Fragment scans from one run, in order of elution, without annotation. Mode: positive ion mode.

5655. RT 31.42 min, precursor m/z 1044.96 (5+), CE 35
strong	829.90 903.54 1090.48 1140.14 1243.13 1282.80 1310.97 1311.65
medium	801.36 852.61 866.84 886.07 947.85 988.76 1014.12 1017.18 1082.09 1091.12 1101.07 1138.62 1181.25 1189.71

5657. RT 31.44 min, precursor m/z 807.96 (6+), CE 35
strong	1012.84
medium	741.96 759.82 846.98 918.91
weak	628.96 676.56 685.36 760.83 767.43 788.08 790.38 840.59 868.96 899.92 903.32 903.98 906.62 919.61 987.61 1072.84 1120.41

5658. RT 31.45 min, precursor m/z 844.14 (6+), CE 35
strong	741.94 814.48 895.27 991.88 1085.38
medium	676.91 685.41 733.00 877.72 903.31 972.78 1086.08 1193.28
weak	602.73 715.34 733.97 903.94 910.84 923.54 951.64 1072.32 1073.36

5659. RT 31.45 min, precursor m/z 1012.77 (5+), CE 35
strong	1193.37
weak	685.53 706.66 733.11 741.62 742.40 847.11 873.65 884.04 895.37 943.31 1085.43 1122.93 1194.54 1195.80 1231.21 1268.36 1269.06 1365.96 1483.65 1484.95

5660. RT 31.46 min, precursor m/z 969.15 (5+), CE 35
strong	1120.87
weak	620.13 641.30 676.53 685.63 741.64 742.30 743.06 840.82 869.40 1012.88 1013.55 1120.24 1121.77 1129.54 1158.52 1160.92 1196.43 1207.70 1435.13 1483.73 1519.75

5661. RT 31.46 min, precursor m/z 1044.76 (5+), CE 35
strong	829.44 903.44 1017.15 1090.66 1282.72
medium	782.02 801.55 805.67 848.42 885.87 960.07 980.78 989.08 1013.91 1139.96 1140.90 1189.95 1197.47 1247.36 1272.70 1311.23 1328.33

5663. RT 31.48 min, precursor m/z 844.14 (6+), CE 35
strong	741.87 814.42 895.45 991.85 1085.60
medium	685.46 877.75 894.81 903.55 952.08 972.74 1072.25 1193.36
weak	696.62 732.80 910.89 951.41 1029.66 1073.00 1079.74 1123.44 1482.88

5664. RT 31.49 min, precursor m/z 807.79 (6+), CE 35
strong	759.96 919.13 1012.73
medium	685.47 741.96 841.09 847.52 899.97 903.65 1013.35 1120.67
weak	602.87 628.87 676.52 761.46 767.18 788.27 842.45 846.77 900.78 963.31 987.67

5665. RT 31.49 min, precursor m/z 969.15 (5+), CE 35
strong	1120.57
medium	741.97 842.79
weak	488.01 593.50 679.45 770.25 776.28 952.05 1098.81 1224.58 1740.89

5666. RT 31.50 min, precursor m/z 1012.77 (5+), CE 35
strong	1193.35
weak	528.66 584.37 628.51 677.57 685.35 732.44 733.51 741.90 742.51 747.49 790.40 896.00 903.64 954.99 1036.82 1094.29 1194.24 1230.50 1231.30 1268.93 1483.64

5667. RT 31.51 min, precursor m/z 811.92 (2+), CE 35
strong	680.78 737.45
medium	736.70 788.74
weak	308.18 666.14 666.82 667.43 679.74 723.15 728.83 789.43 794.02 995.54 1066.51 1067.49 1164.52 1165.58 1166.58 1167.57 1222.54 1223.53

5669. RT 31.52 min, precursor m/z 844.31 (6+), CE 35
strong	741.99 814.46 895.17 1085.44
medium	685.60 877.75 903.58 951.60 972.81 991.63 992.30 1015.79 1086.09
weak	676.59 715.46 791.39 947.36 987.21 1053.32 1086.93 1193.85 1482.68

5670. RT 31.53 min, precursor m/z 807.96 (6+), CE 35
strong	759.94 919.14 1013.09
medium	685.32 742.02 767.30 840.72 847.08 900.07 903.60 1012.49 1120.70
weak	602.63 628.87 696.68 717.98 733.12 790.35 869.18 956.75 987.84 1050.41

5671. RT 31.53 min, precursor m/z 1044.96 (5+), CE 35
strong	829.53 1138.99 1140.34 1282.93 1311.75
medium	801.29 830.44 885.71 903.60 960.53 981.36 989.32 1013.62 1016.75 1017.38 1018.21 1029.96 1091.10 1190.06 1272.63 1311.06 1328.33

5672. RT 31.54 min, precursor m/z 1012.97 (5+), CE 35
strong	1193.61
weak	625.38 629.72 677.13 685.17 685.93 724.69 733.99 741.94 743.09 895.31 1085.98 1160.92 1188.35 1194.42 1195.36 1231.44 1269.13 1316.20

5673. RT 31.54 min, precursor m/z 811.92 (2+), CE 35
strong	680.95 737.33
medium	666.91 680.12 723.40 736.69 738.00 788.97 1166.48
weak	308.26 666.12 728.71 794.00 794.97 802.23 1065.45 1066.42 1067.43 1164.55 1165.52 1222.56 1223.48

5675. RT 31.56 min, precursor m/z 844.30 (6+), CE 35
strong	742.02 814.44 895.34 991.85 1085.67
medium	685.48 877.79 903.61 923.64 951.67 972.81 1086.47 1193.19
weak	676.66 677.56 733.06 815.14 896.61 911.08 987.55 992.80 1072.36

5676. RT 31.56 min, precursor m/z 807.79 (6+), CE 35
strong	759.81 1012.85
medium	685.37 741.90 903.55 918.97
weak	602.81 676.39 715.69 733.05 742.79 760.72 767.29 838.16 840.65 846.79 847.50 868.79 899.86 919.85 1120.24 1120.86

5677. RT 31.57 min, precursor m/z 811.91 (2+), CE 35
strong	737.21
medium	680.11 680.92 736.26 737.96 788.83 1166.50
weak	666.08 666.79 723.35 724.06 728.10 789.52 793.81 794.49 995.44 1066.50 1067.52 1164.47 1165.57 1222.68 1223.69

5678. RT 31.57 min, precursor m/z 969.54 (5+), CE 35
strong	1120.73
medium	741.90 1143.37
weak	597.40 600.24 629.31 686.38 733.12 742.62 840.98 903.82 925.69 1013.14 1050.85 1077.20 1088.37 1114.57 1158.16 1196.16 1207.43 1519.33 1520.02

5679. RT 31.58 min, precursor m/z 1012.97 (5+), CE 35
strong	1193.16
medium	685.56
weak	565.05 628.76 640.81 741.92 833.76 895.18 943.37 949.60 970.22 1069.36 1085.42 1193.82 1198.72 1207.23 1230.94 1256.54 1259.08 1283.76 1484.23 1980.80

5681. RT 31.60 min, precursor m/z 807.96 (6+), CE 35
strong	759.97 919.17 1012.87
medium	685.52 742.02 840.67 847.07 899.97 903.61 1120.39
weak	602.73 676.62 696.33 718.19 733.07 767.50 788.30 790.38 904.64 1050.40 1072.38 1121.20

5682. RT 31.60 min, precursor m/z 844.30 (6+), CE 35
strong	741.90 814.35 895.13 991.72 1085.52
medium	685.28 790.52 923.49 951.44 972.82 1072.28 1193.19
weak	628.72 685.94 732.87 733.62 877.44 903.43 910.55 952.12 987.36 1369.63

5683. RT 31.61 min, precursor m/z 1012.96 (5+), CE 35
strong	1193.07
medium	697.03 741.67 1215.66 1231.05
weak	479.99 585.27 676.39 685.64 742.45 951.88 1072.46 1123.21 1193.85 1197.43 1206.62 1225.19 1256.15 1256.80 1435.53 1482.34 1683.83

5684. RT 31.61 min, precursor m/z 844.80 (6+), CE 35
strong	814.67 895.58 992.11 1085.95
medium	741.81 742.43 903.68 911.00 951.76 972.94 1193.42
weak	629.05 685.28 685.98 733.57 743.30 877.78 878.46 923.73 1072.42 1085.18 1123.47

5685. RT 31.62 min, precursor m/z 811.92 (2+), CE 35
strong	737.15
medium	680.17 680.90 737.97 788.95
weak	666.13 667.08 722.68 723.59 728.55 794.18 802.59 1065.54 1066.40 1067.50 1164.54 1165.51 1166.51 1167.52 1221.53 1222.63 1223.66

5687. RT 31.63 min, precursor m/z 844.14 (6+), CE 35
strong	814.51 895.28 991.90 1085.70
medium	685.39 733.13 741.76 742.45 877.70 903.60 923.70 951.75 972.84
weak	628.80 676.58 696.13 715.10 790.70 910.74 1072.33 1086.61 1193.41

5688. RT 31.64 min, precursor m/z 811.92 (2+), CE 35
strong	737.45
medium	680.13 680.94 736.64 788.97 1166.57
weak	666.21 666.97 682.00 723.23 728.69 738.51 794.08 996.47 1065.51 1066.63 1067.50 1164.51 1165.56 1221.59 1222.52 1223.60

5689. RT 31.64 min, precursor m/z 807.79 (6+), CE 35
strong	759.94 1012.86
medium	685.49 742.04 840.71 847.07 918.93 919.65
weak	602.88 696.40 718.04 733.05 767.37 838.36 842.59 869.30 899.95 903.48 904.23 956.70 987.95 1120.50

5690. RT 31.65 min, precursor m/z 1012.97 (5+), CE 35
strong	1193.48
medium	741.96
weak	420.17 629.42 671.56 685.26 714.71 733.83 743.07 843.02 953.87 991.95 996.40 1141.97 1187.87 1192.85 1194.58 1195.92 1231.01 1254.75 1259.24 1268.72

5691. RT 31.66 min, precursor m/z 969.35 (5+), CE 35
strong	1120.46
medium	676.49 714.88 807.43 1509.91
weak	619.85 649.75 733.27 830.35 839.12 883.94 1077.47 1121.10 1121.95 1158.40 1277.03 1313.62 1378.42 1482.85

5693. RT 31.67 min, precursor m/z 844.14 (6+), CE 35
strong	741.97 814.51 895.29 1085.58
medium	685.41 877.65 903.51 973.11 992.00 1193.48
weak	676.48 677.53 715.44 733.11 790.66 910.79 923.48 951.75 972.48 991.36 1072.23 1086.44

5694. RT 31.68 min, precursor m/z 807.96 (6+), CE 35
strong	759.91 1012.95
medium	742.06 840.72 900.23 903.54 918.95 919.56 1120.67
weak	602.73 676.60 685.34 733.06 767.30 790.40 846.81 847.57 904.33 956.59 987.51 1012.29 1482.68

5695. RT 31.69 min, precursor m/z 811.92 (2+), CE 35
strong	737.51
medium	680.15 680.95 736.79 788.87 1166.52
weak	308.23 666.31 666.94 722.75 723.50 728.47 789.52 794.16 996.50 1066.48 1067.55 1164.49 1165.43 1167.60 1222.54 1223.57

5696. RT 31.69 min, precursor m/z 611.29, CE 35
strong	398.25 399.35 449.21 450.25
medium	397.24 448.19 579.24
weak	195.08 196.15 236.32 237.35 365.16 366.13 367.30 368.09 369.19 370.30 436.47 437.18 438.12 578.43 593.30

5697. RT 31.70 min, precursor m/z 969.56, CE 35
strong	668.43 733.47 742.03 868.82
medium	585.50 732.85 946.65
weak	505.24 659.27 671.84 676.27 685.73 698.50 707.36 744.16 805.39 842.30

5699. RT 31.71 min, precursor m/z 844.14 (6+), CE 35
strong	814.38 1085.71
medium	685.46 741.95 895.01 895.69 903.52 972.98 991.75
weak	628.75 676.37 715.28 732.95 790.61 877.71 910.75 923.54 951.46 952.14 1015.95 1072.70 1193.33

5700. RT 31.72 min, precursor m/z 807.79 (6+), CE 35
strong	759.83 1012.88
medium	741.92 840.52 847.52 903.67 919.11 1120.58
weak	565.03 628.69 685.25 685.94 760.74 767.67 780.42 790.39 843.06 846.83 900.00 956.66 987.55 1050.39

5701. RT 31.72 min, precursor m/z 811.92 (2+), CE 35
strong	737.46
medium	680.18 680.91 736.66 788.81
weak	666.14 666.90 722.68 723.37 728.59 789.50 794.12 802.41 995.38 1066.53 1067.48 1164.68 1165.56 1166.51 1167.52 1222.55 1223.55

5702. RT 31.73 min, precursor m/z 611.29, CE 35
strong	398.22 399.22 449.27 450.29
medium	397.18 448.17 579.26
weak	195.12 196.23 197.27 236.27 237.21 365.24 366.19 367.22 369.22 370.24 436.19 437.26 438.19 578.13 593.12

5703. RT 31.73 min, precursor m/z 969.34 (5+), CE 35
strong	1120.43
medium	525.20 741.88 1129.09
weak	355.23 645.15 685.30 710.82 925.14 1050.46 1123.33 1186.75 1779.03

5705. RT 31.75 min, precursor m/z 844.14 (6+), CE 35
strong	741.96 814.32 895.14 1085.55
medium	685.25 895.98 972.64 991.70 1193.40
weak	677.34 732.87 753.37 790.53 877.60 878.29 903.27 910.60 923.55 951.51 1072.33 1123.24 1369.77

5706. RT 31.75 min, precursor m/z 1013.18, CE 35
strong	685.43 742.17 895.47
medium	733.20 742.97 783.54 898.26
weak	424.71 549.21 620.75 628.75 670.40 689.20 719.47 837.90 871.50 881.55 890.00 915.49 919.02 923.93 977.65

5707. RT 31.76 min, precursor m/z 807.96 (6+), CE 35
strong	759.86 1012.86
medium	741.84 840.81 846.95 903.34 919.13 1120.66
weak	605.12 685.48 733.07 760.55 767.44 780.28 842.57 868.86 899.89 904.33 956.61 1013.85 1050.49 1077.49

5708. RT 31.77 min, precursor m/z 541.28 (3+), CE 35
strong	736.46
weak	482.01 491.28 497.70 509.64 525.66 582.65 626.26 679.97 737.62

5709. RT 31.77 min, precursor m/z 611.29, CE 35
strong	398.23 399.21 449.21 450.20
medium	397.25 448.25 579.35
weak	195.08 196.16 236.20 237.18 365.36 366.23 367.20 368.20 369.23 370.32 436.09 437.01 438.16 578.48 593.20

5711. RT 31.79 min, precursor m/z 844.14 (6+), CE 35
strong	741.91 814.37 895.22 991.69 1085.57
medium	685.16 732.99 903.53 951.69 972.60 1193.11
weak	619.87 642.03 676.57 790.59 877.72 896.36 910.71 923.44 1015.68 1072.57 1193.79

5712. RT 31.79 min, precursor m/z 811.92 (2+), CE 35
strong	680.96 737.43
medium	680.09 736.66 788.94
weak	665.92 666.71 722.59 723.39 724.10 728.65 794.16 794.97 802.43 995.40 1066.49 1067.46 1164.52 1165.52 1166.48 1222.58 1223.53

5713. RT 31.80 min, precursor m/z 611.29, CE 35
strong	398.24 399.24 449.21 450.17
medium	195.19 397.18 448.32 579.28
weak	196.24 197.21 236.23 237.27 366.21 367.23 369.23 370.26 436.11 437.06 438.15 578.40 593.19 594.27

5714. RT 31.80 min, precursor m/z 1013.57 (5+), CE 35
strong	1193.70 1194.36
medium	741.99 1231.78
weak	520.02 593.35 610.95 676.28 685.60 714.55 728.53 733.23 733.98 742.88 846.93 895.98 923.98 973.65 1086.04 1196.28 1269.60 1330.24

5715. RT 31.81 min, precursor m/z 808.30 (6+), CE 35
strong	760.07 1013.07
medium	742.02 840.77 847.49 900.16 903.88 919.21 1120.66
weak	602.59 676.54 685.33 686.04 759.42 767.35 791.06 842.40 846.83 903.16 956.86 1012.37 1050.69

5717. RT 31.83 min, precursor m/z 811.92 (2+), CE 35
strong	737.13
medium	680.25 680.98 737.90 788.87
weak	666.08 666.78 722.74 723.48 728.69 789.52 794.05 996.53 1066.49 1067.41 1164.58 1165.53 1166.51 1167.46 1221.57 1222.51 1223.62

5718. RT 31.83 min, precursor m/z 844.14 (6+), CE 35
strong	814.45 895.26 991.83 1085.48
medium	685.42 741.73 877.71 903.62 972.76
weak	628.68 676.65 732.78 733.54 790.49 910.68 911.39 923.39 951.68 987.95 1016.20 1072.24 1193.13

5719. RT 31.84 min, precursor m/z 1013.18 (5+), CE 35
strong	1193.30
medium	741.90
weak	575.84 658.14 783.59 881.40 882.38 895.42 923.78 944.53 981.81 1056.61 1072.49 1085.61 1158.32 1185.97 1194.23 1231.07 1257.71 1273.76 1493.23 1633.90

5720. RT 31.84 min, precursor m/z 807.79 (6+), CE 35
strong	759.86 1012.74
medium	685.37 741.89 846.85 900.01 903.39 919.03
weak	628.95 658.82 676.99 767.38 788.27 790.33 840.75 868.76 897.01 963.38 1013.54 1088.63 1120.33 1482.75

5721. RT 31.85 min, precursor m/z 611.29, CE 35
strong	398.23 399.30 449.17 450.22
medium	397.21 448.13 579.28
weak	195.04 196.17 197.19 236.08 237.25 365.15 366.12 367.20 368.12 369.22 370.27 436.23 437.17 438.21 578.34

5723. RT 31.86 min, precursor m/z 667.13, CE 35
strong	345.06
weak	230.10 269.03 305.02 323.01 330.15

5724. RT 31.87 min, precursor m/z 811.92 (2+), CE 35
strong	737.41
medium	680.18 680.92 736.68 788.89
weak	666.23 667.05 722.81 723.57 728.23 728.95 793.77 794.53 995.44 1066.50 1067.54 1164.44 1165.53 1166.52 1167.66 1222.58 1223.55

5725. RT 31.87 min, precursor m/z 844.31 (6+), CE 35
strong	814.43 895.34 991.78 1085.44 1086.12
medium	685.46 741.78 742.48 903.34 923.59 951.75 972.73
weak	676.40 715.38 732.83 791.18 877.53 904.22 910.67 992.50 1193.15 1193.75

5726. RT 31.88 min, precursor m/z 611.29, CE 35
strong	398.23 399.20 449.17 450.16
medium	397.18 448.14 579.23
weak	195.17 196.19 197.20 236.10 237.21 365.16 366.13 367.13 368.25 369.16 370.29 436.33 437.19 438.20 594.26

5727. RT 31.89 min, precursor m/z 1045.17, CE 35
strong	829.60 903.64 981.26
medium	801.57 830.53 851.82 867.32 885.91 960.28 1013.85 1017.38 1018.07
weak	499.26 762.65 767.54 805.55 853.26 905.66 910.47 989.30 989.98 1005.06

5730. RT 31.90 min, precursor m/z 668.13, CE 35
strong	345.06 346.11
weak	213.18 230.06 231.14 241.16 269.00 270.10 304.96 305.98 323.00 324.04 330.05 331.08

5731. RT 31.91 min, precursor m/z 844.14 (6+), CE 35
strong	814.42 895.27 1085.55
medium	685.47 741.78 742.51 877.59 972.74 991.67 1193.31
weak	629.05 677.41 733.11 790.67 903.71 910.70 923.29 951.76 987.62 992.39 1029.53 1072.38
